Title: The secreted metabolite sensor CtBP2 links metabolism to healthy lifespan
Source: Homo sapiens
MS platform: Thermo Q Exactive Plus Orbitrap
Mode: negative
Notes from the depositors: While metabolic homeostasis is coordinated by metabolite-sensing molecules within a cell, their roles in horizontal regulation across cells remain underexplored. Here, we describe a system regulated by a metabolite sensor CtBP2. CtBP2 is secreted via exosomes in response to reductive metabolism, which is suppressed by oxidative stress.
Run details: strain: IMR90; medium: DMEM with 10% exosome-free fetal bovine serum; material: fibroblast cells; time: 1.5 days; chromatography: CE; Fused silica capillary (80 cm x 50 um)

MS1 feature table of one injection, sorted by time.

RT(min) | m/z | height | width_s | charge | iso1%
16.27 | 94.981 | 5.4e4 | 2 | - | -
16.28 | 108.996 | 4.1e4 | 2 | - | -
16.30 | 75.561 | 2.1e4 | 3 | - | -
16.30 | 73.029 | 1.5e4 | 56 | - | -
16.31 | 76.970 | 2.1e4 | 9 | - | -
16.35 | 94.981 | 5.8e4 | 19 | - | -
16.36 | 174.947 | 4.8e4 | 13 | - | -
16.38 | 78.960 | 5.7e3 | 5 | - | -
16.39 | 108.996 | 4.3e4 | 7 | - | -
16.41 | 432.856 | 1.0e4 | 43 | - | -
16.41 | 174.947 | 5.0e4 | 11 | - | -
16.41 | 75.561 | 2.2e4 | 15 | - | -
16.49 | 76.970 | 2.0e4 | 11 | - | -
16.49 | 154.947 | 5.4e3 | 129 | - | -
16.51 | 176.936 | 5.4e4 | 16 | - | -
16.51 | 108.996 | 4.0e4 | 5 | - | -
16.51 | 80.963 | 6.8e3 | 23 | - | -
16.55 | 254.913 | 6.0e3 | 47 | - | -
16.56 | 166.066 | 6.1e3 | 223 | - | -
16.57 | 176.936 | 5.1e4 | 4 | - | -
16.57 | 108.996 | 4.5e4 | 5 | - | -
16.59 | 174.947 | 4.7e4 | 2 | - | -
16.59 | 76.970 | 2.3e4 | 8 | - | -
16.60 | 80.963 | 5.5e3 | 8 | - | -
16.61 | 174.947 | 4.8e4 | 4 | - | -
16.64 | 108.996 | 4.0e4 | 2 | - | -
16.67 | 158.925 | 1.3e4 | 3 | - | -
16.68 | 108.996 | 3.9e4 | 3 | - | -
16.71 | 96.960 | 8.8e3 | 3 | - | -
16.72 | 174.947 | 4.9e4 | 5 | - | -
16.72 | 108.996 | 4.3e4 | 3 | - | -
16.72 | 352.890 | 5.9e3 | 39 | - | -
16.73 | 76.970 | 1.9e4 | 4 | - | -
16.75 | 108.996 | 3.8e4 | 2 | 1 | 2
16.75 | 98.974 | 1.0e4 | 17 | - | -
16.76 | 80.963 | 5.9e3 | 6 | - | -
16.78 | 181.072 | 2.4e4 | 6 | - | -
16.78 | 75.561 | 2.2e4 | 19 | - | -
16.78 | 76.970 | 2.1e4 | 3 | - | -
16.79 | 174.947 | 5.0e4 | 5 | - | -
16.79 | 108.996 | 4.2e4 | 5 | - | -
16.79 | 158.925 | 1.4e4 | 9 | - | -
16.82 | 608.836 | 7.8e3 | 50 | - | -
16.83 | 98.974 | 9.6e3 | 3 | - | -
16.85 | 76.970 | 2.1e4 | 5 | - | -
16.85 | 141.017 | 1.6e4 | 260 | - | -
16.88 | 98.974 | 9.6e3 | 4 | - | -
16.91 | 158.925 | 1.4e4 | 21 | - | -
16.92 | 80.963 | 6.3e3 | 9 | - | -
16.93 | 108.996 | 4.4e4 | 3 | - | -
16.93 | 141.017 | 1.5e4 | 11 | - | -
16.93 | 98.974 | 9.9e3 | 10 | - | -
16.94 | 76.970 | 2.1e4 | 2 | - | -
16.97 | 75.561 | 2.3e4 | 7 | - | -
16.97 | 76.970 | 2.0e4 | 7 | - | -
16.97 | 155.002 | 1.5e4 | 33 | - | -
17.01 | 94.981 | 5.9e4 | 29 | - | -
17.01 | 176.936 | 4.7e4 | 6 | - | -
17.02 | 174.947 | 5.0e4 | 19 | - | -
17.04 | 128.035 | 5.0e3 | 9 | - | -
17.05 | 159.527 | 2.1e5 | 5 | - | -
17.06 | 80.963 | 6.2e3 | 10 | - | -
17.07 | 160.029 | 2.8e4 | 3 | - | -
17.07 | 420.043 | 7.4e3 | 11 | - | -
17.08 | 176.936 | 4.6e4 | 8 | - | -
17.08 | 108.996 | 4.3e4 | 3 | - | -
17.08 | 75.561 | 2.0e4 | 5 | - | -
17.09 | 172.061 | 1.1e4 | 4 | - | -
17.09 | 98.974 | 1.0e4 | 5 | - | -
17.10 | 110.025 | 2.5e4 | 5 | - | -
17.11 | 516.016 | 5.5e4 | 12 | - | -
17.11 | 711.969 | 1.7e4 | 12 | 1 | 14
17.11 | 284.041 | 9.3e3 | 9 | 1 | 17
17.11 | 111.009 | 9.0e3 | 9 | - | -
17.11 | 614.996 | 6.9e3 | 11 | - | -
17.11 | 137.532 | 5.7e3 | 8 | - | -
17.11 | 128.035 | 5.6e3 | 9 | - | -
17.11 | 342.044 | 5.6e3 | 9 | - | -
17.11 | 418.039 | 2.2e5 | 11 | 1 | 13
17.11 | 302.051 | 1.6e5 | 11 | 1 | 12
17.11 | 739.108 | 1.6e4 | 8 | - | -
17.11 | 128.527 | 1.2e4 | 9 | - | -
17.11 | 641.131 | 1.2e4 | 8 | 1 | 27
17.12 | 159.527 | 2.3e5 | 10 | 2 | 13
17.12 | 216.051 | 2.9e4 | 9 | 1 | 12
17.12 | 146.046 | 1.0e4 | 11 | - | -
17.13 | 240.051 | 5.7e4 | 9 | 1 | 12
17.13 | 172.061 | 1.2e4 | 6 | 1 | 12
17.13 | 517.019 | 7.4e3 | 12 | - | -
17.13 | 160.529 | 6.8e3 | 6 | 2 | 14
17.13 | 196.061 | 6.4e3 | 9 | - | -
17.14 | 613.993 | 5.0e4 | 13 | - | -
17.16 | 78.960 | 6.2e3 | 4 | - | -
17.17 | 76.970 | 2.1e4 | 8 | - | -
17.20 | 176.936 | 4.8e4 | 3 | - | -
17.20 | 73.029 | 1.2e4 | 2 | - | -
17.20 | 80.963 | 6.2e3 | 13 | - | -
17.22 | 75.561 | 2.0e4 | 4 | - | -
17.22 | 76.970 | 1.8e4 | 3 | - | -
17.25 | 174.947 | 5.2e4 | 14 | - | -
17.26 | 75.561 | 2.2e4 | 6 | - | -
17.26 | 98.974 | 8.2e3 | 5 | - | -
17.26 | 494.969 | 5.7e3 | 2 | - | -
17.27 | 555.994 | 5.2e3 | 5 | - | -
17.33 | 76.970 | 2.1e4 | 4 | - | -
17.33 | 155.002 | 1.6e4 | 45 | - | -
17.34 | 158.925 | 1.6e4 | 17 | - | -
17.37 | 176.936 | 5.6e4 | 12 | - | -
17.37 | 108.996 | 4.4e4 | 7 | - | -
17.37 | 75.561 | 2.2e4 | 19 | - | -
17.37 | 510.859 | 9.3e3 | 76 | - | -
17.39 | 78.960 | 5.2e3 | 5 | - | -
17.42 | 76.970 | 2.0e4 | 5 | - | -
17.42 | 423.161 | 5.2e3 | 47 | - | -
17.46 | 108.996 | 4.2e4 | 2 | - | -
17.46 | 98.974 | 9.8e3 | 19 | - | -
17.47 | 512.822 | 2.8e4 | 75 | - | -
17.50 | 158.925 | 1.3e4 | 8 | - | -
17.50 | 176.936 | 5.2e4 | 3 | - | -
17.52 | 108.996 | 4.2e4 | 6 | - | -
17.53 | 432.856 | 1.0e4 | 73 | - | -
17.53 | 80.963 | 6.3e3 | 8 | - | -
17.54 | 154.947 | 5.1e3 | 44 | - | -
17.55 | 76.970 | 2.1e4 | 4 | - | -
17.56 | 414.845 | 8.7e3 | 74 | - | -
17.56 | 174.947 | 5.1e4 | 12 | - | -
17.58 | 76.970 | 2.1e4 | 3 | - | -
17.62 | 73.029 | 1.4e4 | 50 | - | -
17.62 | 176.936 | 5.4e4 | 5 | - | -
17.62 | 80.963 | 6.6e3 | 6 | - | -
17.64 | 108.996 | 4.2e4 | 2 | - | -
17.67 | 334.879 | 1.8e4 | 74 | - | -
17.69 | 254.913 | 7.1e3 | 70 | - | -
17.69 | 75.562 | 2.2e4 | 7 | - | -
17.69 | 166.066 | 6.1e3 | 25 | - | -
17.73 | 176.936 | 5.2e4 | 4 | - | -
17.73 | 76.970 | 2.0e4 | 2 | - | -
17.73 | 98.974 | 9.9e3 | 16 | - | -
17.75 | 96.960 | 9.1e3 | 2 | - | -
17.76 | 174.947 | 5.3e4 | 7 | - | -
17.77 | 94.981 | 6.5e4 | 13 | - | -
17.79 | 108.996 | 4.0e4 | 4 | - | -
17.80 | 256.236 | 6.8e3 | 42 | - | -
17.81 | 76.970 | 2.0e4 | 2 | - | -
17.81 | 176.936 | 5.1e4 | 10 | - | -
17.84 | 158.925 | 1.5e4 | 19 | - | -
17.86 | 108.996 | 4.2e4 | 5 | - | -
17.87 | 76.970 | 2.0e4 | 6 | - | -
17.89 | 75.561 | 2.0e4 | 8 | - | -
17.89 | 236.902 | 1.1e4 | 75 | - | -
17.90 | 608.836 | 6.9e3 | 79 | - | -
17.92 | 108.996 | 4.2e4 | 8 | - | -
17.92 | 75.561 | 2.2e4 | 10 | - | -
17.93 | 176.936 | 4.9e4 | 4 | - | -
17.94 | 76.970 | 1.9e4 | 2 | - | -
17.94 | 409.145 | 4.9e3 | 60 | - | -
17.95 | 158.925 | 1.6e4 | 60 | - | -
17.95 | 352.890 | 5.8e3 | 72 | - | -
18.01 | 176.936 | 5.2e4 | 8 | - | -
18.01 | 108.996 | 3.8e4 | 4 | - | -
18.01 | 80.963 | 7.1e3 | 7 | - | -
18.02 | 94.981 | 6.3e4 | 16 | - | -
18.02 | 76.970 | 2.3e4 | 8 | - | -
18.02 | 207.012 | 5.3e3 | 11 | - | -
18.04 | 108.996 | 3.8e4 | 3 | - | -
18.07 | 80.963 | 7.0e3 | 7 | - | -
18.07 | 96.971 | 7.1e3 | 6 | - | -
18.08 | 96.968 | 1.0e4 | 4 | - | -
18.08 | 78.958 | 8.6e3 | 10 | - | -
18.09 | 98.974 | 1.1e4 | 31 | - | -
18.10 | 108.996 | 4.3e4 | 4 | - | -
18.11 | 96.960 | 6.8e3 | 4 | - | -
18.12 | 94.981 | 6.1e4 | 6 | - | -
18.12 | 115.004 | 3.0e4 | 3 | - | -
18.13 | 73.029 | 1.3e4 | 7 | - | -
18.14 | 76.970 | 2.1e4 | 6 | - | -
18.15 | 155.002 | 1.5e4 | 62 | - | -
18.16 | 75.561 | 2.5e4 | 11 | - | -
18.16 | 444.972 | 5.6e3 | 3 | - | -
18.16 | 494.969 | 5.2e3 | 2 | - | -
18.17 | 174.947 | 4.3e4 | 3 | - | -
18.18 | 94.981 | 5.3e4 | 2 | - | -
18.18 | 71.014 | 5.0e3 | 9 | - | -
18.19 | 108.996 | 4.1e4 | 5 | - | -
18.20 | 115.004 | 8.6e4 | 5 | 1 | 5
18.20 | 76.970 | 1.8e4 | 4 | - | -
18.20 | 555.994 | 5.7e3 | 17 | - | -
18.21 | 212.980 | 3.1e4 | 8 | 1 | 5
18.22 | 94.981 | 5.6e4 | 3 | - | -
18.28 | 94.981 | 5.3e4 | 3 | - | -
18.28 | 108.996 | 4.1e4 | 6 | - | -
18.32 | 73.029 | 1.5e4 | 49 | - | -
18.33 | 94.981 | 6.5e4 | 9 | - | -
18.33 | 176.936 | 5.2e4 | 4 | - | -
18.33 | 174.947 | 5.0e4 | 26 | - | -
18.33 | 166.066 | 6.1e3 | 35 | - | -
18.37 | 108.996 | 4.2e4 | 2 | - | -
18.37 | 75.561 | 2.1e4 | 3 | - | -
18.38 | 76.970 | 2.2e4 | 6 | - | -
18.39 | 176.936 | 4.8e4 | 5 | - | -
18.43 | 76.970 | 2.0e4 | 4 | - | -
18.44 | 98.974 | 9.6e3 | 6 | - | -
18.46 | 191.015 | 1.3e4 | 3 | - | -
18.47 | 191.024 | 8.1e3 | 10 | - | -
18.48 | 76.970 | 1.7e4 | 3 | - | -
18.48 | 87.009 | 1.1e4 | 4 | - | -
18.48 | 80.963 | 6.3e3 | 17 | - | -
18.49 | 192.023 | 1.1e5 | 12 | 1 | 3
18.49 | 111.009 | 3.8e4 | 5 | 1 | 6
18.49 | 193.024 | 2.3e4 | 11 | - | -
18.49 | 582.927 | 6.3e3 | 15 | - | -
18.49 | 387.976 | 5.5e3 | 11 | - | -
18.50 | 191.015 | 1.3e4 | 8 | - | -
18.52 | 96.960 | 5.4e3 | 3 | - | -
18.52 | 80.963 | 5.9e3 | 3 | - | -
18.52 | 506.932 | 5.8e3 | 11 | - | -
18.53 | 386.973 | 7.0e4 | 18 | - | -
18.53 | 484.950 | 4.1e4 | 16 | 1 | 8
18.53 | 111.009 | 3.7e4 | 4 | - | -
18.53 | 76.970 | 1.9e4 | 4 | - | -
18.53 | 87.009 | 1.3e4 | 4 | - | -
18.53 | 408.955 | 5.0e3 | 11 | - | -
18.54 | 288.996 | 7.7e4 | 16 | 1 | 7
18.54 | 383.046 | 1.8e4 | 13 | 1 | 16
18.54 | 310.978 | 7.4e3 | 12 | - | -
18.54 | 173.009 | 6.0e3 | 11 | - | -
18.56 | 481.023 | 3.6e4 | 17 | 1 | 15
18.58 | 111.009 | 2.7e4 | 6 | - | -
18.58 | 191.015 | 9.6e3 | 7 | - | -
18.58 | 87.009 | 9.5e3 | 6 | - | -
18.58 | 191.016 | 1.2e4 | 3 | - | -
18.60 | 80.963 | 5.5e3 | 4 | - | -
18.61 | 176.936 | 4.4e4 | 10 | - | -
18.64 | 76.970 | 1.8e4 | 4 | - | -
18.64 | 191.024 | 6.1e3 | 5 | - | -
18.65 | 75.561 | 2.0e4 | 6 | - | -
18.66 | 108.996 | 4.3e4 | 20 | - | -
18.66 | 76.970 | 2.0e4 | 3 | - | -
18.71 | 176.936 | 4.8e4 | 6 | - | -
18.71 | 555.994 | 5.2e3 | 4 | - | -
18.72 | 76.970 | 1.9e4 | 4 | - | -
18.73 | 80.963 | 6.2e3 | 7 | - | -
18.80 | 176.936 | 5.1e4 | 6 | - | -
18.80 | 80.963 | 6.5e3 | 5 | - | -
18.80 | 154.947 | 5.9e3 | 25 | - | -
18.81 | 555.994 | 5.4e3 | 6 | - | -
18.84 | 176.936 | 5.5e4 | 6 | - | -
18.84 | 98.974 | 1.0e4 | 25 | - | -
18.88 | 108.996 | 4.1e4 | 2 | - | -
18.89 | 76.970 | 2.1e4 | 4 | - | -
18.89 | 96.960 | 9.1e3 | 4 | - | -
18.90 | 176.936 | 5.3e4 | 4 | - | -
18.96 | 96.960 | 8.0e3 | 2 | - | -
18.99 | 108.996 | 4.1e4 | 7 | - | -
19.01 | 94.981 | 5.9e4 | 30 | - | -
19.01 | 176.936 | 5.3e4 | 9 | - | -
19.01 | 76.970 | 2.2e4 | 9 | - | -
19.03 | 108.996 | 4.2e4 | 7 | - | -
19.03 | 158.925 | 1.3e4 | 2 | - | -
19.04 | 98.974 | 1.0e4 | 7 | - | -
19.05 | 108.996 | 3.6e4 | 2 | - | -
19.06 | 80.963 | 7.0e3 | 12 | - | -
19.08 | 73.029 | 1.4e4 | 8 | - | -
19.09 | 904.730 | 6.6e3 | 15 | - | -
19.10 | 209.009 | 2.7e4 | 3 | - | -
19.10 | 98.974 | 1.2e4 | 6 | - | -
19.11 | 75.561 | 2.1e4 | 10 | - | -
19.13 | 78.958 | 5.3e3 | 9 | - | -
19.17 | 108.996 | 4.2e4 | 2 | - | -
19.17 | 104.001 | 1.0e4 | 4 | - | -
19.20 | 96.968 | 8.6e3 | 6 | - | -
19.22 | 85.029 | 9.6e3 | 13 | - | -
19.23 | 129.019 | 2.2e4 | 12 | 1 | 8
19.23 | 158.925 | 1.4e4 | 13 | - | -
19.23 | 404.962 | 6.1e3 | 9 | - | -
19.23 | 111.009 | 5.7e3 | 10 | - | -
19.24 | 165.019 | 2.5e4 | 9 | 1 | 9
19.25 | 173.009 | 1.3e5 | 11 | 1 | 8
19.25 | 306.986 | 3.4e4 | 12 | 1 | 13
19.26 | 209.009 | 1.4e5 | 11 | 1 | 10
19.26 | 176.936 | 5.7e4 | 12 | - | -
19.26 | 108.996 | 4.4e4 | 8 | - | -
19.26 | 75.561 | 2.1e4 | 9 | - | -
19.26 | 104.001 | 1.6e4 | 8 | - | -
19.34 | 76.970 | 2.0e4 | 8 | - | -
19.34 | 158.925 | 1.3e4 | 5 | - | -
19.35 | 75.561 | 2.1e4 | 3 | - | -
19.37 | 108.996 | 4.3e4 | 5 | - | -
19.42 | 94.981 | 6.0e4 | 9 | - | -
19.42 | 108.996 | 4.2e4 | 9 | - | -
19.42 | 75.561 | 2.1e4 | 8 | - | -
19.43 | 76.970 | 1.9e4 | 3 | - | -
19.44 | 155.002 | 1.7e4 | 56 | - | -
19.44 | 98.974 | 9.4e3 | 12 | - | -
19.46 | 108.996 | 4.0e4 | 4 | - | -
19.49 | 76.970 | 2.0e4 | 4 | - | -
19.50 | 80.963 | 7.7e3 | 4 | - | -
19.53 | 96.960 | 6.8e3 | 5 | - | -
19.54 | 288.996 | 9.7e3 | 11 | - | -
19.56 | 94.981 | 6.5e4 | 20 | - | -
19.56 | 76.970 | 1.9e4 | 3 | - | -
19.56 | 192.023 | 9.3e3 | 10 | 1 | 23
19.58 | 75.561 | 2.0e4 | 5 | - | -
19.59 | 191.020 | 1.3e5 | 12 | - | -
19.59 | 386.973 | 1.6e4 | 12 | - | -
19.59 | 105.989 | 5.1e3 | 9 | - | -
19.60 | 78.960 | 6.2e3 | 10 | - | -
19.60 | 484.950 | 5.7e3 | 12 | - | -
19.61 | 76.970 | 2.1e4 | 11 | - | -
19.67 | 75.561 | 2.2e4 | 7 | - | -
19.76 | 98.974 | 9.5e3 | 6 | - | -
19.81 | 166.066 | 6.5e3 | 238 | - | -
19.83 | 75.561 | 2.2e4 | 12 | - | -
19.85 | 98.974 | 9.5e3 | 3 | - | -
19.86 | 80.963 | 7.2e3 | 17 | - | -
19.88 | 108.996 | 3.8e4 | 2 | - | -
19.92 | 73.029 | 1.4e4 | 97 | - | -
19.95 | 76.970 | 2.1e4 | 4 | - | -
19.95 | 154.947 | 5.2e3 | 53 | - | -
19.96 | 176.936 | 5.6e4 | 41 | - | -
19.99 | 96.960 | 8.0e3 | 3 | - | -
19.99 | 108.996 | 4.9e4 | 4 | - | -
19.99 | 75.561 | 2.2e4 | 3 | - | -
20.01 | 76.970 | 1.9e4 | 5 | - | -
20.02 | 176.936 | 5.2e4 | 12 | - | -
20.02 | 158.925 | 1.5e4 | 41 | - | -
20.03 | 108.996 | 3.8e4 | 3 | - | -
20.08 | 76.970 | 2.2e4 | 5 | - | -
20.11 | 154.947 | 6.1e3 | 103 | - | -
20.13 | 75.562 | 2.3e4 | 16 | - | -
20.13 | 178.972 | 7.4e3 | 211 | - | -
20.18 | 78.960 | 6.1e3 | 7 | - | -
20.19 | 76.970 | 2.1e4 | 4 | - | -
20.20 | 80.963 | 7.7e3 | 6 | - | -
20.21 | 108.996 | 3.5e4 | 4 | - | -
20.26 | 76.970 | 2.2e4 | 4 | - | -
20.26 | 80.963 | 6.1e3 | 9 | - | -
20.30 | 75.561 | 2.1e4 | 8 | - | -
20.30 | 158.925 | 1.5e4 | 23 | - | -
20.31 | 96.960 | 8.3e3 | 6 | - | -
20.32 | 176.936 | 5.6e4 | 11 | - | -
20.32 | 78.958 | 6.2e3 | 5 | - | -
20.34 | 94.981 | 5.8e4 | 9 | - | -
20.34 | 108.996 | 4.3e4 | 19 | - | -
20.34 | 76.970 | 2.0e4 | 5 | - | -
20.38 | 80.963 | 6.6e3 | 2 | - | -
20.39 | 76.970 | 1.9e4 | 3 | - | -
20.43 | 80.963 | 6.5e3 | 2 | - | -
20.44 | 158.925 | 1.5e4 | 11 | - | -
20.45 | 94.981 | 5.2e4 | 3 | - | -
20.46 | 555.994 | 5.3e3 | 2 | - | -
20.47 | 75.561 | 2.0e4 | 3 | - | -
20.47 | 80.963 | 6.1e3 | 5 | - | -
20.49 | 76.970 | 2.0e4 | 3 | - | -
20.50 | 75.561 | 2.0e4 | 5 | - | -
20.52 | 94.981 | 5.4e4 | 4 | - | -
20.53 | 176.936 | 5.5e4 | 12 | - | -
20.54 | 76.970 | 1.9e4 | 3 | - | -
20.56 | 78.960 | 6.1e3 | 11 | - | -
20.59 | 94.981 | 5.5e4 | 4 | - | -
20.59 | 75.561 | 2.3e4 | 6 | - | -
20.62 | 176.936 | 5.1e4 | 6 | - | -
20.62 | 76.970 | 2.1e4 | 5 | - | -
20.63 | 98.974 | 1.1e4 | 38 | - | -
20.66 | 158.925 | 1.6e4 | 51 | - | -
20.67 | 94.981 | 5.8e4 | 17 | - | -
20.67 | 108.996 | 4.6e4 | 8 | - | -
20.67 | 78.958 | 7.5e3 | 9 | - | -
20.72 | 76.970 | 2.1e4 | 6 | - | -
20.72 | 555.994 | 6.0e3 | 9 | - | -
20.73 | 98.974 | 1.1e4 | 2 | - | -
20.74 | 80.963 | 6.4e3 | 14 | - | -
20.76 | 174.947 | 5.2e4 | 19 | - | -
20.76 | 76.970 | 2.0e4 | 2 | - | -
20.78 | 108.996 | 3.8e4 | 4 | - | -
20.80 | 176.936 | 5.6e4 | 18 | - | -
20.80 | 76.970 | 2.0e4 | 3 | - | -
20.84 | 108.996 | 4.3e4 | 3 | - | -
20.84 | 80.963 | 6.8e3 | 10 | - | -
20.88 | 174.947 | 4.6e4 | 2 | - | -
20.88 | 96.968 | 8.3e3 | 5 | - | -
20.89 | 75.561 | 2.7e4 | 22 | - | -
20.89 | 444.972 | 8.0e3 | 3 | - | -
20.89 | 494.969 | 6.8e3 | 2 | - | -
20.93 | 98.974 | 1.0e4 | 19 | - | -
20.94 | 80.963 | 6.2e3 | 5 | - | -
20.94 | 96.968 | 8.2e3 | 11 | - | -
20.95 | 108.996 | 4.4e4 | 2 | - | -
20.97 | 96.960 | 7.5e3 | 2 | - | -
20.98 | 73.029 | 1.5e4 | 27 | - | -
20.99 | 78.958 | 5.6e3 | 6 | - | -
21.01 | 176.936 | 5.1e4 | 3 | - | -
21.04 | 76.970 | 2.2e4 | 6 | - | -
21.06 | 181.072 | 2.3e4 | 66 | 1 | 8
21.07 | 176.936 | 5.6e4 | 6 | - | -
21.07 | 108.996 | 4.2e4 | 16 | - | -
21.07 | 94.981 | 6.0e4 | 7 | - | -
21.07 | 76.970 | 2.0e4 | 5 | - | -
21.08 | 155.002 | 1.6e4 | 132 | - | -
21.11 | 80.963 | 7.5e3 | 32 | - | -
